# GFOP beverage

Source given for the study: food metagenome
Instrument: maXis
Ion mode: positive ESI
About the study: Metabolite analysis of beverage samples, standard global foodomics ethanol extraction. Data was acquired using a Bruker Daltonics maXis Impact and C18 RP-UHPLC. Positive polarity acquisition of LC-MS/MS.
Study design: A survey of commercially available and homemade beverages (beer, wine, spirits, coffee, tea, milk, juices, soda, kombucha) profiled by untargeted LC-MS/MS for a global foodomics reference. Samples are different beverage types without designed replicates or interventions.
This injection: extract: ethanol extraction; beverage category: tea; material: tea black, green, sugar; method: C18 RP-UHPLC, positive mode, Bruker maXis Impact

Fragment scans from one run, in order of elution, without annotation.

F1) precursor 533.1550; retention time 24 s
Masse 85.034, Int. 34
Masse 97.029, Int. 57
Masse 127.037, Int. 127
Masse 128.067, Int. 39
Masse 145.050, Int. 90
Masse 155.031, Int. 55
Masse 158.998, Int. 37
Masse 164.037, Int. 29
Masse 170.030, Int. 56
Masse 177.005, Int. 43
Masse 182.034, Int. 138
Masse 191.039, Int. 543
Masse 192.041, Int. 30
Masse 192.077, Int. 28
Masse 195.087, Int. 45
Masse 200.044, Int. 975
Masse 201.045, Int. 30
Masse 209.051, Int. 301
Masse 219.018, Int. 112
Masse 243.017, Int. 27
Masse 249.027, Int. 78
Masse 261.028, Int. 160
Masse 272.067, Int. 290
Masse 273.030, Int. 29
Masse 279.039, Int. 210
Masse 281.070, Int. 1000
Masse 283.065, Int. 28
Masse 291.040, Int. 44
Masse 309.057, Int. 41
Masse 321.047, Int. 102
Masse 351.061, Int. 47
Masse 362.100, Int. 286
Masse 381.072, Int. 64
Masse 399.080, Int. 175
Masse 400.084, Int. 37
Masse 441.092, Int. 96

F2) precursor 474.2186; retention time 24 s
Masse 86.098, Int. 361
Masse 127.040, Int. 47
Masse 130.050, Int. 43
Masse 132.061, Int. 30
Masse 132.103, Int. 1000
Masse 133.106, Int. 100

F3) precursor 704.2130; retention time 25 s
Masse 85.030, Int. 17
Masse 127.039, Int. 42
Masse 145.049, Int. 79
Masse 163.060, Int. 82
Masse 185.042, Int. 49
Masse 191.040, Int. 25
Masse 200.044, Int. 54
Masse 203.052, Int. 90
Masse 209.050, Int. 19
Masse 272.065, Int. 61
Masse 281.070, Int. 217
Masse 282.072, Int. 17
Masse 325.113, Int. 16
Masse 362.098, Int. 224
Masse 363.097, Int. 13
Masse 365.106, Int. 1000
Masse 366.110, Int. 88
Masse 399.077, Int. 11
Masse 441.096, Int. 17

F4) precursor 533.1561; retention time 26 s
Masse 85.029, Int. 81
Masse 127.040, Int. 105
Masse 145.050, Int. 97
Masse 152.024, Int. 40
Masse 155.031, Int. 98
Masse 161.027, Int. 73
Masse 164.033, Int. 28
Masse 170.035, Int. 59
Masse 174.075, Int. 32
Masse 182.033, Int. 165
Masse 189.009, Int. 32
Masse 191.039, Int. 729
Masse 192.040, Int. 45
Masse 195.089, Int. 68
Masse 200.043, Int. 1000
Masse 209.049, Int. 231
Masse 219.017, Int. 77
Masse 249.029, Int. 71
Masse 261.028, Int. 174
Masse 263.057, Int. 31
Masse 272.066, Int. 221
Masse 273.029, Int. 33
Masse 279.039, Int. 237
Masse 280.044, Int. 28
Masse 281.069, Int. 849
Masse 282.074, Int. 65
Masse 291.036, Int. 57
Masse 297.050, Int. 31
Masse 309.056, Int. 29
Masse 321.050, Int. 30
Masse 322.052, Int. 31
Masse 351.058, Int. 82
Masse 362.097, Int. 226
Masse 381.067, Int. 83
Masse 399.079, Int. 141
Masse 441.088, Int. 122

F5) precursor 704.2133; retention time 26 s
Masse 127.039, Int. 49
Masse 145.049, Int. 99
Masse 146.051, Int. 12
Masse 163.060, Int. 83
Masse 180.087, Int. 15
Masse 185.042, Int. 45
Masse 191.038, Int. 27
Masse 198.096, Int. 14
Masse 200.043, Int. 49
Masse 203.052, Int. 84
Masse 209.050, Int. 22
Masse 272.064, Int. 64
Masse 281.070, Int. 221
Masse 282.075, Int. 14
Masse 325.114, Int. 26
Masse 362.097, Int. 194
Masse 363.099, Int. 28
Masse 365.105, Int. 1000
Masse 366.109, Int. 104
Masse 367.110, Int. 16
Masse 441.094, Int. 18

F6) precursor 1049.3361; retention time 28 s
Masse 145.050, Int. 19
Masse 163.059, Int. 39
Masse 272.061, Int. 11
Masse 281.072, Int. 30
Masse 325.110, Int. 17
Masse 360.146, Int. 23
Masse 362.097, Int. 237
Masse 363.092, Int. 24
Masse 365.106, Int. 1000
Masse 366.111, Int. 112
Masse 367.110, Int. 32
Masse 533.156, Int. 49
Masse 533.657, Int. 36
Masse 534.138, Int. 22

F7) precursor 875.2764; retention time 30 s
Masse 127.041, Int. 35
Masse 145.053, Int. 27
Masse 191.035, Int. 32
Masse 200.042, Int. 47
Masse 272.064, Int. 122
Masse 281.070, Int. 382
Masse 362.097, Int. 1000
Masse 363.100, Int. 99
Masse 365.107, Int. 42
Masse 441.092, Int. 33
Masse 533.153, Int. 105
Masse 533.651, Int. 36
Masse 534.109, Int. 29
Masse 534.147, Int. 34

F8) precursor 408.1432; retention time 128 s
Masse 144.033, Int. 92
Masse 149.083, Int. 44
Masse 166.044, Int. 127
Masse 175.054, Int. 107
Masse 187.046, Int. 53
Masse 195.087, Int. 109
Masse 196.043, Int. 45
Masse 204.059, Int. 95
Masse 210.080, Int. 51
Masse 215.067, Int. 42
Masse 217.070, Int. 1000
Masse 218.076, Int. 92
Masse 223.064, Int. 58
Masse 232.071, Int. 497
Masse 235.079, Int. 233
Masse 236.085, Int. 53
Masse 241.077, Int. 689
Masse 287.066, Int. 79
Masse 320.107, Int. 165

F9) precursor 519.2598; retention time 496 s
Masse 251.046, Int. 44
Masse 307.108, Int. 59
Masse 308.109, Int. 31
Masse 363.170, Int. 130
Masse 364.172, Int. 32
Masse 519.260, Int. 1000

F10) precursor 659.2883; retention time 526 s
Masse 365.101, Int. 26
Masse 659.288, Int. 1000

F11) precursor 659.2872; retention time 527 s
Masse 365.101, Int. 96
Masse 527.184, Int. 44
Masse 639.311, Int. 44
Masse 659.288, Int. 1000

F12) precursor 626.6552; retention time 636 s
Masse 190.906, Int. 77
Masse 289.943, Int. 51
Masse 456.986, Int. 53
Masse 476.994, Int. 65
Masse 477.982, Int. 90
Masse 478.996, Int. 79
Masse 540.013, Int. 68
Masse 541.006, Int. 162
Masse 559.020, Int. 95
Masse 623.034, Int. 1000
Masse 624.034, Int. 694
Masse 624.378, Int. 50
Masse 625.037, Int. 63

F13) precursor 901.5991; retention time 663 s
Masse 87.044, Int. 42
Masse 99.082, Int. 33
Masse 229.142, Int. 31
Masse 342.216, Int. 28
Masse 417.250, Int. 29
Masse 475.288, Int. 38
Masse 533.327, Int. 42
Masse 591.374, Int. 57
Masse 649.418, Int. 26
Masse 707.464, Int. 35
Masse 708.463, Int. 35
Masse 765.493, Int. 71
Masse 898.626, Int. 39
Masse 899.120, Int. 47
Masse 899.621, Int. 48
Masse 901.596, Int. 1000

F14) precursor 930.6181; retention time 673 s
Masse 87.043, Int. 38
Masse 200.122, Int. 31
Masse 258.162, Int. 34
Masse 261.166, Int. 30
Masse 307.271, Int. 33
Masse 365.103, Int. 31
Masse 417.248, Int. 63
Masse 475.286, Int. 61
Masse 533.327, Int. 36
Masse 591.370, Int. 36
Masse 649.406, Int. 43
Masse 707.453, Int. 42
Masse 765.503, Int. 73
Masse 928.142, Int. 51
Masse 928.654, Int. 37
Masse 930.619, Int. 1000

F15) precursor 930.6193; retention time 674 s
Masse 229.146, Int. 32
Masse 307.263, Int. 25
Masse 365.095, Int. 32
Masse 475.280, Int. 31
Masse 533.326, Int. 33
Masse 591.376, Int. 35
Masse 592.416, Int. 23
Masse 649.416, Int. 38
Masse 707.458, Int. 34
Masse 708.464, Int. 31
Masse 765.499, Int. 46
Masse 823.541, Int. 32
Masse 881.594, Int. 29
Masse 928.137, Int. 33
Masse 930.619, Int. 1000

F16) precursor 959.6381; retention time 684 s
Masse 87.042, Int. 23
Masse 157.119, Int. 27
Masse 177.119, Int. 25
Masse 200.124, Int. 29
Masse 475.285, Int. 33
Masse 533.333, Int. 30
Masse 591.370, Int. 39
Masse 649.424, Int. 42
Masse 707.454, Int. 30
Masse 823.538, Int. 44
Masse 905.760, Int. 28
Masse 906.750, Int. 34
Masse 957.165, Int. 23
Masse 957.643, Int. 22
Masse 959.637, Int. 1000

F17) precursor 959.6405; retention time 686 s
Masse 157.120, Int. 45
Masse 200.122, Int. 37
Masse 417.221, Int. 32
Masse 533.327, Int. 35
Masse 591.375, Int. 39
Masse 649.410, Int. 66
Masse 707.453, Int. 43
Masse 765.492, Int. 54
Masse 823.538, Int. 65
Masse 905.749, Int. 39
Masse 957.162, Int. 52
Masse 957.668, Int. 35
Masse 959.636, Int. 1000

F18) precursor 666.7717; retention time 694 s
Masse 666.764, Int. 600
Masse 667.106, Int. 1000

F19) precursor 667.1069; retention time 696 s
Masse 475.295, Int. 53
Masse 533.332, Int. 48
Masse 651.447, Int. 80
Masse 651.773, Int. 85
Masse 667.105, Int. 1000

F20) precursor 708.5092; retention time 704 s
Masse 365.094, Int. 41
Masse 439.200, Int. 121
Masse 440.204, Int. 36
Masse 495.266, Int. 573
Masse 496.273, Int. 151
Masse 551.328, Int. 855
Masse 552.337, Int. 366
Masse 553.336, Int. 60
Masse 607.393, Int. 1000
Masse 608.392, Int. 415
Masse 609.394, Int. 44
Masse 663.366, Int. 55
Masse 663.454, Int. 979
Masse 664.457, Int. 458
Masse 665.462, Int. 97
Masse 705.470, Int. 55
Masse 705.810, Int. 46
Masse 708.513, Int. 48

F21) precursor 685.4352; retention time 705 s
Masse 685.436, Int. 1000

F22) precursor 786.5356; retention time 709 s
Masse 123.091, Int. 129
Masse 124.086, Int. 1000
Masse 125.081, Int. 205
Masse 126.080, Int. 54
Masse 365.112, Int. 35
Masse 495.262, Int. 51
Masse 551.331, Int. 82
Masse 607.390, Int. 97
Masse 663.457, Int. 43
Masse 664.456, Int. 39

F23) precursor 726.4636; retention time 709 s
Masse 496.270, Int. 11
Masse 551.328, Int. 11
Masse 685.302, Int. 15
Masse 685.436, Int. 1000
Masse 686.440, Int. 488
Masse 687.442, Int. 115
Masse 688.448, Int. 13
Masse 726.460, Int. 15

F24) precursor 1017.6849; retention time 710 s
Masse 99.081, Int. 51
Masse 157.123, Int. 53
Masse 649.404, Int. 64
Masse 1015.193, Int. 51
Masse 1015.706, Int. 61
Masse 1017.682, Int. 1000

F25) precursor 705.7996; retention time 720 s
Masse 226.950, Int. 71
Masse 481.304, Int. 55
Masse 551.324, Int. 87
Masse 552.337, Int. 48
Masse 591.368, Int. 43
Masse 607.376, Int. 50
Masse 663.451, Int. 83
Masse 671.138, Int. 44
Masse 705.799, Int. 1000

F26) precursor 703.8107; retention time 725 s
Masse 475.293, Int. 545
Masse 607.383, Int. 494
Masse 690.141, Int. 787
Masse 690.451, Int. 1000
Masse 690.797, Int. 584

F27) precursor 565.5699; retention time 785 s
Masse 184.887, Int. 49
Masse 281.294, Int. 201
Masse 282.280, Int. 1000
Masse 283.283, Int. 135
Masse 299.307, Int. 203
Masse 300.314, Int. 61
Masse 309.329, Int. 84
Masse 310.308, Int. 701
Masse 311.310, Int. 184
Masse 327.335, Int. 174
Masse 563.381, Int. 33
Masse 565.570, Int. 71
